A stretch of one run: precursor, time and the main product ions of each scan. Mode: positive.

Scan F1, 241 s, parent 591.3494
Masse 280.1949, Int. 3 / Masse 279.1934, Int. 19 / Masse 278.1903, Int. 100 / Masse 234.1345, Int. 2 / Masse 233.1313, Int. 14
Masse 191.0842, Int. 2

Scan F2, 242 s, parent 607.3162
Masse 280.1992, Int. 5 / Masse 279.1938, Int. 24 / Masse 278.1907, Int. 100 / Masse 234.1336, Int. 7 / Masse 233.1313, Int. 23
Masse 191.0839, Int. 4 / Masse 177.1124, Int. 5 / Masse 133.0862, Int. 10 / Masse 117.0695, Int. 12 / Masse 102.0672, Int. 8

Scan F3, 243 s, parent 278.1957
Masse 278.1920, Int. 78 / Masse 234.1357, Int. 45 / Masse 233.1342, Int. 100 / Masse 218.1096, Int. 68 / Masse 205.1012, Int. 58
Masse 191.0863, Int. 90 / Masse 179.0853, Int. 37 / Masse 155.0857, Int. 49 / Masse 117.0707, Int. 50 / Masse 105.0706, Int. 49

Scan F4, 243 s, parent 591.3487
Masse 280.1967, Int. 4 / Masse 279.1923, Int. 21 / Masse 278.1891, Int. 100 / Masse 234.1349, Int. 6 / Masse 233.1312, Int. 18
Masse 218.1061, Int. 2 / Masse 191.0823, Int. 4 / Masse 117.0698, Int. 4 / Masse 105.0694, Int. 3

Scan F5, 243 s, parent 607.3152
Masse 279.1929, Int. 25 / Masse 278.1898, Int. 100 / Masse 234.1351, Int. 4 / Masse 233.1310, Int. 18 / Masse 117.0689, Int. 5
Masse 105.0700, Int. 3

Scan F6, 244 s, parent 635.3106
Masse 313.1277, Int. 5 / Masse 312.1223, Int. 26 / Masse 280.1967, Int. 4 / Masse 279.1913, Int. 24 / Masse 278.1892, Int. 100
Masse 233.1328, Int. 17 / Masse 177.1105, Int. 5 / Masse 133.0858, Int. 11 / Masse 117.0718, Int. 6 / Masse 102.0641, Int. 4

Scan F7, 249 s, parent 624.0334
Masse 624.0339, Int. 3 / Masse 622.0296, Int. 100 / Masse 558.0150, Int. 6 / Masse 540.0070, Int. 11 / Masse 477.9898, Int. 7
Masse 475.9939, Int. 4 / Masse 455.9830, Int. 3 / Masse 393.9707, Int. 6 / Masse 351.9579, Int. 2 / Masse 331.9497, Int. 2

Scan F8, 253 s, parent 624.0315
Masse 624.0339, Int. 3 / Masse 622.0286, Int. 100 / Masse 558.0157, Int. 4 / Masse 540.0042, Int. 14 / Masse 477.9878, Int. 5
Masse 475.9922, Int. 6 / Masse 455.9866, Int. 3 / Masse 415.9747, Int. 3 / Masse 413.9743, Int. 3 / Masse 393.9696, Int. 5

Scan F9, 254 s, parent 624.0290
Masse 624.0355, Int. 3 / Masse 622.0284, Int. 100 / Masse 558.0145, Int. 5 / Masse 541.0070, Int. 3 / Masse 540.0046, Int. 15
Masse 477.9862, Int. 8 / Masse 475.9939, Int. 4 / Masse 455.9855, Int. 4 / Masse 415.9685, Int. 4 / Masse 393.9698, Int. 3

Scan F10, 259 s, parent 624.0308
Masse 624.0358, Int. 3 / Masse 622.0292, Int. 100 / Masse 558.0197, Int. 4 / Masse 540.0055, Int. 11 / Masse 477.9884, Int. 7
Masse 475.9914, Int. 4 / Masse 455.9850, Int. 4 / Masse 415.9723, Int. 4 / Masse 413.9727, Int. 4 / Masse 331.9486, Int. 3

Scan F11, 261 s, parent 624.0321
Masse 624.0329, Int. 3 / Masse 622.0289, Int. 100 / Masse 558.0122, Int. 4 / Masse 540.0052, Int. 13 / Masse 477.9891, Int. 8
Masse 475.9924, Int. 3 / Masse 455.9875, Int. 3 / Masse 413.9736, Int. 3 / Masse 393.9726, Int. 4 / Masse 331.9538, Int. 3

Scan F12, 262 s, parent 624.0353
Masse 624.0306, Int. 3 / Masse 622.0297, Int. 100 / Masse 558.0132, Int. 6 / Masse 541.0118, Int. 2 / Masse 540.0052, Int. 15
Masse 477.9896, Int. 8 / Masse 475.9951, Int. 5 / Masse 455.9874, Int. 3 / Masse 393.9698, Int. 3 / Masse 331.9507, Int. 2

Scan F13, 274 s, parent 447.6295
Masse 360.0740, Int. 6 / Masse 342.0640, Int. 5 / Masse 316.0825, Int. 5 / Masse 315.0887, Int. 9 / Masse 314.0859, Int. 100
Masse 305.0789, Int. 50 / Masse 298.0747, Int. 6 / Masse 286.1076, Int. 6 / Masse 269.0984, Int. 12 / Masse 268.0963, Int. 71

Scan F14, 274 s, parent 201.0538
Masse 196.5600, Int. 35 / Masse 190.0453, Int. 39 / Masse 189.5463, Int. 90 / Masse 184.1116, Int. 100 / Masse 180.5414, Int. 32
Masse 162.5299, Int. 27

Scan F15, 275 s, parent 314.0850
Masse 314.0874, Int. 8 / Masse 312.0854, Int. 17 / Masse 298.0767, Int. 10 / Masse 280.0620, Int. 11 / Masse 276.0909, Int. 14
Masse 269.0975, Int. 28 / Masse 268.0957, Int. 100 / Masse 258.0798, Int. 13 / Masse 240.0709, Int. 8 / Masse 212.1046, Int. 11

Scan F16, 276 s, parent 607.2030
Masse 468.6534, Int. 6 / Masse 328.0999, Int. 18 / Masse 323.1070, Int. 19 / Masse 322.1040, Int. 100 / Masse 319.0948, Int. 12
Masse 308.0886, Int. 2 / Masse 268.0969, Int. 3

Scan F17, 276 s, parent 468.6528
Masse 468.6523, Int. 14 / Masse 388.1039, Int. 3 / Masse 329.1026, Int. 8 / Masse 328.1016, Int. 100 / Masse 321.0918, Int. 3
Masse 320.0979, Int. 5 / Masse 319.0959, Int. 75 / Masse 268.0952, Int. 11

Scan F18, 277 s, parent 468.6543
Masse 468.6527, Int. 8 / Masse 388.1049, Int. 3 / Masse 370.0954, Int. 2 / Masse 330.0981, Int. 3 / Masse 329.1026, Int. 8
Masse 328.1011, Int. 100 / Masse 320.0981, Int. 5 / Masse 319.0954, Int. 73 / Masse 268.0952, Int. 11

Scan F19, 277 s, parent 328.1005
Masse 328.0993, Int. 65 / Masse 320.0987, Int. 7 / Masse 319.0935, Int. 43 / Masse 316.0869, Int. 5 / Masse 314.0846, Int. 4
Masse 310.0734, Int. 4 / Masse 269.0996, Int. 14 / Masse 268.0955, Int. 100 / Masse 212.1062, Int. 7 / Masse 184.1086, Int. 5

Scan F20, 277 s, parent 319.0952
Masse 319.0943, Int. 40 / Masse 316.0830, Int. 7 / Masse 310.0737, Int. 7 / Masse 298.0728, Int. 7 / Masse 286.1054, Int. 4
Masse 280.0615, Int. 4 / Masse 269.0993, Int. 23 / Masse 268.0960, Int. 100 / Masse 258.0768, Int. 4 / Masse 212.1057, Int. 11

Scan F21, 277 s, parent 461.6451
Masse 388.1046, Int. 4 / Masse 329.1006, Int. 11 / Masse 328.0999, Int. 100 / Masse 322.0925, Int. 3 / Masse 321.0921, Int. 23
Masse 320.0965, Int. 4 / Masse 319.0944, Int. 57 / Masse 312.0859, Int. 8 / Masse 269.0994, Int. 4 / Masse 268.0964, Int. 32

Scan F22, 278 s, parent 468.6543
Masse 468.6527, Int. 11 / Masse 388.1063, Int. 4 / Masse 330.0982, Int. 3 / Masse 329.1045, Int. 8 / Masse 328.1011, Int. 100
Masse 322.1017, Int. 4 / Masse 320.0986, Int. 4 / Masse 319.0953, Int. 69 / Masse 269.0978, Int. 4 / Masse 268.0961, Int. 12

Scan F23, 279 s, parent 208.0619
Masse 196.5534, Int. 100 / Masse 187.5495, Int. 54 / Masse 184.1095, Int. 70 / Masse 178.5437, Int. 38 / Masse 169.5385, Int. 22
Masse 148.0854, Int. 19

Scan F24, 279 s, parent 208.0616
Masse 197.0535, Int. 17 / Masse 196.5531, Int. 100 / Masse 187.5483, Int. 41 / Masse 184.1118, Int. 15 / Masse 178.5433, Int. 29
Masse 169.5381, Int. 16

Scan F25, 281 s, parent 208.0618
Masse 197.0528, Int. 15 / Masse 196.5541, Int. 100 / Masse 187.5495, Int. 15 / Masse 184.1100, Int. 20 / Masse 178.5432, Int. 24
Masse 169.5325, Int. 17

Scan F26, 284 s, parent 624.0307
Masse 624.0287, Int. 6 / Masse 622.0286, Int. 100 / Masse 558.0149, Int. 4 / Masse 540.0060, Int. 15 / Masse 477.9887, Int. 7
Masse 475.9926, Int. 4 / Masse 455.9873, Int. 5 / Masse 415.9703, Int. 3 / Masse 393.9695, Int. 3 / Masse 322.1014, Int. 4

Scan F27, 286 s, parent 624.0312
Masse 622.0286, Int. 100 / Masse 558.0156, Int. 6 / Masse 540.0053, Int. 16 / Masse 477.9891, Int. 8 / Masse 475.9933, Int. 6
Masse 455.9850, Int. 3 / Masse 415.9711, Int. 5 / Masse 413.9741, Int. 3 / Masse 393.9726, Int. 3 / Masse 331.9523, Int. 3

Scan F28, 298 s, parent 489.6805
Masse 489.6791, Int. 25 / Masse 343.1201, Int. 9 / Masse 342.1185, Int. 96 / Masse 334.1143, Int. 7 / Masse 333.1132, Int. 100
Masse 328.1024, Int. 29 / Masse 319.0965, Int. 24 / Masse 314.0863, Int. 10 / Masse 305.0808, Int. 7 / Masse 268.0972, Int. 14

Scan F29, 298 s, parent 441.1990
Masse 343.1199, Int. 19 / Masse 342.1171, Int. 100 / Masse 334.1118, Int. 8 / Masse 333.1118, Int. 76 / Masse 328.1007, Int. 47
Masse 319.0956, Int. 25 / Masse 314.0858, Int. 24 / Masse 305.0786, Int. 10 / Masse 269.1000, Int. 8 / Masse 268.0956, Int. 28

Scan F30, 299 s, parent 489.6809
Masse 489.6787, Int. 20 / Masse 343.1203, Int. 8 / Masse 342.1184, Int. 100 / Masse 334.1153, Int. 8 / Masse 333.1129, Int. 92
Masse 328.1021, Int. 30 / Masse 319.0972, Int. 25 / Masse 314.0872, Int. 11 / Masse 305.0805, Int. 6 / Masse 268.0970, Int. 16

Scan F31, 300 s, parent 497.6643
Masse 386.0687, Int. 16 / Masse 371.0757, Int. 5 / Masse 370.0737, Int. 17 / Masse 342.0998, Int. 22 / Masse 341.0988, Int. 100
Masse 340.1003, Int. 7 / Masse 328.0835, Int. 5 / Masse 327.0825, Int. 10 / Masse 269.0995, Int. 12 / Masse 268.0973, Int. 82

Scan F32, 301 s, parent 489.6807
Masse 489.6793, Int. 27 / Masse 343.1196, Int. 8 / Masse 342.1185, Int. 94 / Masse 334.1139, Int. 9 / Masse 333.1131, Int. 100
Masse 328.1020, Int. 31 / Masse 319.0963, Int. 22 / Masse 314.0866, Int. 9 / Masse 305.0809, Int. 7 / Masse 268.0968, Int. 15

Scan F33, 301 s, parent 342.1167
Masse 342.1153, Int. 24 / Masse 333.1118, Int. 17 / Masse 328.1003, Int. 22 / Masse 319.0968, Int. 9 / Masse 314.0865, Int. 20
Masse 305.0806, Int. 8 / Masse 298.0747, Int. 9 / Masse 269.0996, Int. 14 / Masse 268.0960, Int. 100 / Masse 258.0811, Int. 8

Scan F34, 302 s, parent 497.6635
Masse 414.1004, Int. 7 / Masse 386.0674, Int. 25 / Masse 370.0738, Int. 23 / Masse 343.0970, Int. 10 / Masse 342.0989, Int. 17
Masse 341.0980, Int. 100 / Masse 340.0989, Int. 9 / Masse 327.0825, Int. 26 / Masse 269.0992, Int. 16 / Masse 268.0960, Int. 86

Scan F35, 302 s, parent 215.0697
Masse 212.1065, Int. 100 / Masse 195.0546, Int. 25 / Masse 190.0876, Int. 41 / Masse 190.0478, Int. 38 / Masse 184.1124, Int. 98
Masse 181.0466, Int. 26 / Masse 162.0892, Int. 32

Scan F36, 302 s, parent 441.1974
Masse 398.0914, Int. 11 / Masse 343.1180, Int. 11 / Masse 342.1167, Int. 100 / Masse 334.1087, Int. 11 / Masse 333.1117, Int. 66
Masse 329.1040, Int. 6 / Masse 328.1006, Int. 30 / Masse 319.0959, Int. 15 / Masse 314.0856, Int. 21 / Masse 268.0963, Int. 20

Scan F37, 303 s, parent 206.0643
Masse 203.5662, Int. 75 / Masse 190.0485, Int. 100 / Masse 189.5468, Int. 63 / Masse 185.5520, Int. 60 / Masse 180.5391, Int. 65
Masse 162.5297, Int. 93

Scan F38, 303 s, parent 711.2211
Masse 417.1045, Int. 18 / Masse 416.1004, Int. 57 / Masse 399.0935, Int. 20 / Masse 398.0901, Int. 100 / Masse 370.0557, Int. 4
Masse 346.0959, Int. 4 / Masse 336.1194, Int. 16 / Masse 334.1025, Int. 5 / Masse 276.0915, Int. 4 / Masse 240.0670, Int. 4

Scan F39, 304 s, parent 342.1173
Masse 342.1149, Int. 21 / Masse 333.1110, Int. 15 / Masse 328.0982, Int. 34 / Masse 314.0862, Int. 24 / Masse 298.0760, Int. 11
Masse 273.1338, Int. 10 / Masse 269.1006, Int. 18 / Masse 268.0968, Int. 100 / Masse 212.1051, Int. 10 / Masse 127.0065, Int. 13

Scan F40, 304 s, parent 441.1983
Masse 388.1049, Int. 4 / Masse 343.1183, Int. 10 / Masse 342.1172, Int. 100 / Masse 334.1124, Int. 8 / Masse 333.1114, Int. 72
Masse 328.1014, Int. 34 / Masse 319.0951, Int. 16 / Masse 314.0856, Int. 14 / Masse 305.0794, Int. 7 / Masse 268.0968, Int. 17

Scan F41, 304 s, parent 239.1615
Masse 239.1598, Int. 100 / Masse 215.0693, Int. 60 / Masse 212.1066, Int. 47 / Masse 206.0600, Int. 23 / Masse 204.0648, Int. 46
Masse 195.0533, Int. 35 / Masse 190.0483, Int. 63 / Masse 186.0504, Int. 26 / Masse 181.0412, Int. 24 / Masse 172.0397, Int. 24

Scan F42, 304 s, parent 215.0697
Masse 212.1066, Int. 44 / Masse 204.0628, Int. 22 / Masse 190.0867, Int. 35 / Masse 184.1128, Int. 38 / Masse 162.0901, Int. 33
Masse 146.0605, Int. 23 / Masse 111.1165, Int. 100

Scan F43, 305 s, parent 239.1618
Masse 239.1603, Int. 87 / Masse 215.0681, Int. 33 / Masse 212.1065, Int. 28 / Masse 204.0650, Int. 100 / Masse 195.0601, Int. 35
Masse 190.0491, Int. 73 / Masse 186.0508, Int. 46

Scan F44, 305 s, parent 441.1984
Masse 343.1200, Int. 12 / Masse 342.1169, Int. 100 / Masse 334.1139, Int. 8 / Masse 333.1116, Int. 74 / Masse 329.1029, Int. 5
Masse 328.1012, Int. 35 / Masse 319.0956, Int. 18 / Masse 314.0865, Int. 11 / Masse 305.0806, Int. 8 / Masse 268.0968, Int. 22

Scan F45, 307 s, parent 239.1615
Masse 239.1598, Int. 100 / Masse 204.0626, Int. 57 / Masse 195.0559, Int. 49 / Masse 190.0473, Int. 59 / Masse 184.1108, Int. 26

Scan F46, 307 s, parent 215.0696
Masse 212.1059, Int. 100 / Masse 184.1117, Int. 78 / Masse 133.9294, Int. 57 / Masse 131.9281, Int. 78 / Masse 111.1147, Int. 88

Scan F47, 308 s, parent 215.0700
Masse 212.1068, Int. 43 / Masse 203.5625, Int. 54 / Masse 194.5557, Int. 51 / Masse 189.5454, Int. 100 / Masse 185.5499, Int. 34
Masse 184.1107, Int. 30 / Masse 180.5443, Int. 34 / Masse 171.5367, Int. 69 / Masse 133.9310, Int. 28

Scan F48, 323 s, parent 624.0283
Masse 624.0305, Int. 3 / Masse 622.0286, Int. 100 / Masse 558.0104, Int. 4 / Masse 540.0045, Int. 20 / Masse 477.9873, Int. 8
Masse 475.9928, Int. 7 / Masse 455.9876, Int. 5 / Masse 413.9734, Int. 3 / Masse 393.9706, Int. 5 / Masse 331.9510, Int. 4

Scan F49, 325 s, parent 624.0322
Masse 624.0356, Int. 4 / Masse 622.0291, Int. 100 / Masse 558.0168, Int. 7 / Masse 540.0045, Int. 14 / Masse 477.9877, Int. 8
Masse 475.9918, Int. 3 / Masse 455.9856, Int. 3 / Masse 393.9697, Int. 5 / Masse 351.9573, Int. 3 / Masse 331.9515, Int. 4

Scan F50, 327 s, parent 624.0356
Masse 624.0366, Int. 3 / Masse 622.0292, Int. 100 / Masse 558.0197, Int. 6 / Masse 541.0094, Int. 4 / Masse 540.0056, Int. 18
Masse 477.9893, Int. 5 / Masse 475.9927, Int. 3 / Masse 455.9867, Int. 4 / Masse 413.9745, Int. 3 / Masse 393.9703, Int. 4

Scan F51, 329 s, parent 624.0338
Masse 622.0293, Int. 100 / Masse 558.0128, Int. 5 / Masse 541.0002, Int. 3 / Masse 540.0054, Int. 12 / Masse 477.9868, Int. 8
Masse 475.9943, Int. 3 / Masse 455.9849, Int. 4 / Masse 393.9698, Int. 5 / Masse 351.9567, Int. 4 / Masse 247.9303, Int. 2

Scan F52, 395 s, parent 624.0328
Masse 622.0285, Int. 100 / Masse 558.0193, Int. 7 / Masse 541.0068, Int. 4 / Masse 540.0063, Int. 16 / Masse 477.9878, Int. 7
Masse 475.9907, Int. 6 / Masse 455.9857, Int. 4 / Masse 413.9743, Int. 5 / Masse 393.9688, Int. 5 / Masse 351.9544, Int. 4

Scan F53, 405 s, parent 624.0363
Masse 624.0322, Int. 3 / Masse 622.0291, Int. 100 / Masse 558.0184, Int. 7 / Masse 540.0060, Int. 21 / Masse 477.9923, Int. 7
Masse 475.9970, Int. 4 / Masse 455.9857, Int. 3 / Masse 415.9702, Int. 3 / Masse 413.9739, Int. 7 / Masse 393.9698, Int. 4

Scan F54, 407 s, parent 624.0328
Masse 624.0335, Int. 4 / Masse 622.0303, Int. 100 / Masse 558.0184, Int. 5 / Masse 540.0075, Int. 20 / Masse 477.9906, Int. 8
Masse 475.9935, Int. 6 / Masse 455.9872, Int. 7 / Masse 413.9760, Int. 5 / Masse 393.9696, Int. 8 / Masse 331.9532, Int. 3

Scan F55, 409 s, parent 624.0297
Masse 624.0339, Int. 3 / Masse 622.0295, Int. 100 / Masse 558.0133, Int. 7 / Masse 540.0058, Int. 18 / Masse 477.9888, Int. 5
Masse 475.9905, Int. 3 / Masse 455.9835, Int. 3 / Masse 415.9661, Int. 3 / Masse 411.9837, Int. 3 / Masse 393.9703, Int. 3

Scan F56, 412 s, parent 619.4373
Masse 619.4376, Int. 27 / Masse 558.0124, Int. 23 / Masse 540.0015, Int. 100 / Masse 477.9872, Int. 32 / Masse 475.9927, Int. 19
Masse 455.9841, Int. 29 / Masse 415.9715, Int. 16 / Masse 393.9682, Int. 18 / Masse 391.9694, Int. 19 / Masse 287.9461, Int. 14

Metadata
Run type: standard
Material: retention time standard mix
Data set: 3D Nightshades Soils, Blanks, Standards
Tags: Plants, Soil, Untargeted Metabolomics, Metabolomics
